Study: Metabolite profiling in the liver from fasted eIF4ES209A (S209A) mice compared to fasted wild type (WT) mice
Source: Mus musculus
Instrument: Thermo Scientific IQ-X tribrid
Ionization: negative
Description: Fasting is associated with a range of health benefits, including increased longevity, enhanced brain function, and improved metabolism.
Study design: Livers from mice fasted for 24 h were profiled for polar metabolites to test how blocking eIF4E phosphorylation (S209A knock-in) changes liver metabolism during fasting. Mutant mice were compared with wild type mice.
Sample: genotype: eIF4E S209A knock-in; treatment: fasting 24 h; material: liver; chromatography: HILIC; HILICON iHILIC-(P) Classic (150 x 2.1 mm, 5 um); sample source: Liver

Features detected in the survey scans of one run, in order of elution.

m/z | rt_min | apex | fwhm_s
328.155 | 1.79 | 3.1e4 | 20
307.166 | 1.82 | 1.3e5 | 10
237.857 | 1.82 | 1.1e5 | 9
310.733 | 1.82 | 1.1e5 | 7
530.312 | 1.82 | 1.1e5 | 6
236.093 | 1.82 | 1.0e5 | 6
310.795 | 1.82 | 9.8e4 | 6
598.372 | 1.82 | 9.0e4 | 7
609.331 | 1.82 | 8.9e4 | 7
308.796 | 1.82 | 8.4e4 | 6
615.338 | 1.82 | 8.1e4 | 6
277.217 | 1.82 | 8.0e4 | 9
304.676 | 1.82 | 7.9e4 | 9
316.726 | 1.82 | 6.3e4 | 6
105.936 | 1.82 | 5.8e4 | 7
247.112 | 1.82 | 5.3e4 | 6
301.217 | 1.82 | 4.9e4 | 7
507.252 | 1.82 | 4.2e4 | 6
218.828 | 1.82 | 3.2e4 | 9
194.869 | 1.82 | 3.1e4 | 12
549.367 | 1.82 | 3.1e4 | 6
508.258 | 1.82 | 2.8e4 | 7
173.082 | 1.82 | 2.8e4 | 20
124.040 | 1.82 | 1.9e4 | 99
235.859 | 1.84 | 1.3e5 | 9
975.641 | 1.84 | 1.2e5 | 6
281.176 | 1.84 | 1.2e5 | 9
383.732 | 1.84 | 9.6e4 | 6
568.362 | 1.84 | 9.3e4 | 10
140.084 | 1.84 | 7.6e4 | 6
204.441 | 1.84 | 7.3e4 | 7
165.056 | 1.84 | 7.3e4 | 14
93.035 | 1.84 | 6.6e4 | 7
585.332 | 1.84 | 5.9e4 | 9
492.309 | 1.84 | 5.9e4 | 13
973.625 | 1.84 | 5.5e4 | 6
330.174 | 1.84 | 5.1e4 | 7
483.251 | 1.84 | 4.8e4 | 9
312.793 | 1.84 | 4.2e4 | 6
961.629 | 1.84 | 4.0e4 | 7
377.270 | 1.84 | 3.6e4 | 6
131.928 | 1.84 | 3.6e4 | 7
196.867 | 1.84 | 3.1e4 | 6
159.066 | 1.84 | 2.7e4 | 60
215.140 | 1.87 | 1.3e5 | 9
288.619 | 1.87 | 1.0e5 | 9
542.326 | 1.87 | 8.8e4 | 9
971.611 | 1.87 | 7.1e4 | 7
168.521 | 1.87 | 7.1e4 | 7
134.865 | 1.87 | 6.0e4 | 15
958.612 | 1.87 | 4.4e4 | 6
508.340 | 1.87 | 3.6e4 | 7
449.267 | 1.87 | 2.3e4 | 7
490.293 | 1.87 | 2.2e4 | 6
947.612 | 1.89 | 1.3e5 | 7
257.147 | 1.89 | 1.3e5 | 9
423.252 | 1.89 | 1.2e5 | 10
148.924 | 1.89 | 1.2e5 | 16
344.182 | 1.89 | 1.2e5 | 6
461.266 | 1.89 | 1.1e5 | 10
946.613 | 1.89 | 9.4e4 | 7
952.567 | 1.89 | 9.2e4 | 7
956.598 | 1.89 | 8.5e4 | 7
130.087 | 1.89 | 7.6e4 | 7
92.984 | 1.89 | 7.5e4 | 6
368.105 | 1.89 | 6.9e4 | 6
366.237 | 1.89 | 6.5e4 | 13
564.330 | 1.89 | 6.4e4 | 9
250.108 | 1.89 | 6.2e4 | 6
227.793 | 1.89 | 6.0e4 | 10
520.340 | 1.89 | 5.7e4 | 9
488.278 | 1.89 | 3.9e4 | 9
976.568 | 1.89 | 3.3e4 | 6
504.308 | 1.89 | 3.0e4 | 7
484.258 | 1.89 | 2.7e4 | 6
399.679 | 1.89 | 2.7e4 | 9
503.301 | 1.89 | 2.4e4 | 18
77.014 | 1.89 | 1.8e4 | 24
184.098 | 1.91 | 1.2e5 | 7
336.657 | 1.91 | 1.2e5 | 9
942.583 | 1.91 | 1.1e5 | 7
203.129 | 1.91 | 9.0e4 | 6
235.109 | 1.91 | 8.5e4 | 7
212.093 | 1.91 | 7.6e4 | 7
251.201 | 1.91 | 7.2e4 | 9
127.897 | 1.91 | 6.3e4 | 20
327.135 | 1.91 | 6.3e4 | 7
146.025 | 1.91 | 5.8e4 | 6
345.171 | 1.91 | 5.6e4 | 7
139.080 | 1.91 | 5.3e4 | 6
944.596 | 1.91 | 5.0e4 | 7
210.044 | 1.91 | 4.7e4 | 6
954.581 | 1.91 | 4.6e4 | 7
354.089 | 1.91 | 4.5e4 | 6
530.302 | 1.91 | 4.3e4 | 9
316.632 | 1.91 | 3.6e4 | 6
152.996 | 1.91 | 3.5e4 | 9
151.016 | 1.91 | 3.2e4 | 9
382.670 | 1.91 | 3.2e4 | 6
316.187 | 1.91 | 3.1e4 | 10
